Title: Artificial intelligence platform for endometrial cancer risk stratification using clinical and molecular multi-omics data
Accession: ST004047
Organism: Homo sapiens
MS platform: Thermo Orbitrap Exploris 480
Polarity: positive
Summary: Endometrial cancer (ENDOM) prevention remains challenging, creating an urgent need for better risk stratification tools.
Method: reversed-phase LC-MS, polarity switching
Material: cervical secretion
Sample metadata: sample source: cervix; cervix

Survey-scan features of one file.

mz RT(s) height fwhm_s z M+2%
458.788 274 1.0e6 3 - -
96.932 274 8.5e5 4 - -
96.904 274 7.9e5 4 - -
877.379 274 7.2e5 5 - -
619.869 274 6.2e5 3 - -
211.133 274 5.0e5 5 - -
489.314 274 3.5e6 3 2 -
628.383 274 2.3e6 5 2 -
99.512 274 1.1e6 78 - -
697.708 274 1.1e6 3 - -
239.149 274 6.8e5 8 - -
96.960 274 6.2e5 5 - -
575.302 274 5.4e5 5 - -
217.107 275 3.9e6 4 - -
239.089 275 3.2e6 3 - -
650.396 275 2.0e6 5 2 -
1162.173 275 1.9e6 4 3 -
173.081 275 1.8e6 3 - -
289.158 275 1.1e6 3 - -
327.189 275 7.5e5 5 - -
585.324 275 7.4e5 5 - -
882.122 275 6.1e5 3 - -
1170.172 275 5.7e5 4 - -
112.978 275 5.2e5 42 - -
266.137 276 3.5e6 4 - -
978.781 276 1.9e6 3 1 -
288.189 276 1.3e6 4 - -
244.155 276 1.0e6 5 - -
979.451 276 6.8e5 6 3 -
211.144 276 5.9e5 3 - -
641.883 276 4.9e5 4 2 -
211.034 276 3.5e6 5 - -
511.328 276 3.0e6 4 2 -
593.981 276 2.1e6 3 3 -
574.801 276 8.7e5 5 - -
287.021 276 7.1e5 5 - -
177.022 276 6.7e5 4 - -
672.409 277 2.0e6 5 2 -
743.160 277 1.7e6 7 - -
927.697 277 1.4e6 11 - -
743.361 277 1.2e6 8 - -
776.430 277 9.6e5 3 1 -
597.352 277 6.4e5 4 - -
246.044 277 6.1e5 4 - -
533.341 278 3.5e6 3 2 -
927.947 278 3.0e6 7 2 -
742.760 278 2.3e6 9 - -
316.173 278 2.0e6 9 - -
742.960 278 1.5e6 9 - -
165.051 278 8.8e5 113 - -
929.198 278 7.1e5 9 - -
142.123 278 4.7e6 3 - -
254.137 278 2.8e6 4 - -
232.092 278 2.7e6 3 - -
124.112 278 2.6e6 3 - -
742.560 278 2.4e6 6 - -
125.096 278 2.1e6 3 - -
153.091 278 2.1e6 3 - -
152.107 278 1.9e6 3 - -
214.144 278 1.9e6 3 - -
188.128 278 1.7e6 3 - -
135.080 278 1.6e6 3 - -
107.086 278 1.5e6 3 - -
694.421 278 1.3e6 6 2 -
244.086 278 1.2e6 3 - -
156.011 278 8.2e5 74 - -
230.175 278 7.3e5 3 - -
510.289 278 6.9e5 5 - -
79.054 278 6.1e5 5 - -
555.354 279 3.7e6 3 2 -
317.209 279 1.5e6 5 2 -
716.435 279 1.4e6 5 2 -
742.359 279 1.3e6 6 - -
304.212 279 1.1e6 3 - -
295.196 279 8.6e5 5 - -
347.204 279 7.3e5 3 - -
283.175 279 7.2e5 5 - -
384.236 279 5.3e5 7 - -
928.198 280 3.3e6 9 2 -
530.330 280 2.2e6 3 1 -
342.249 280 1.0e6 3 - -
339.222 280 7.7e5 4 - -
546.841 280 6.5e5 3 - -
655.393 280 6.1e5 7 - -
280.152 280 5.7e5 6 - -
537.255 280 5.5e5 3 - -
738.448 280 8.9e5 5 2 -
300.178 280 8.4e5 7 - -
577.366 281 3.3e6 3 2 -
760.461 281 6.3e5 5 2 -
868.131 281 4.9e5 8 - -
782.475 282 4.9e5 4 2 -
599.380 282 2.8e6 3 2 -
266.137 282 1.8e6 4 - -
347.087 282 6.1e5 3 - -
226.144 282 5.9e5 3 - -
633.809 282 5.5e5 3 - -
588.409 283 4.2e6 3 1 -
566.428 283 2.9e6 4 - -
621.393 283 2.8e6 3 2 -
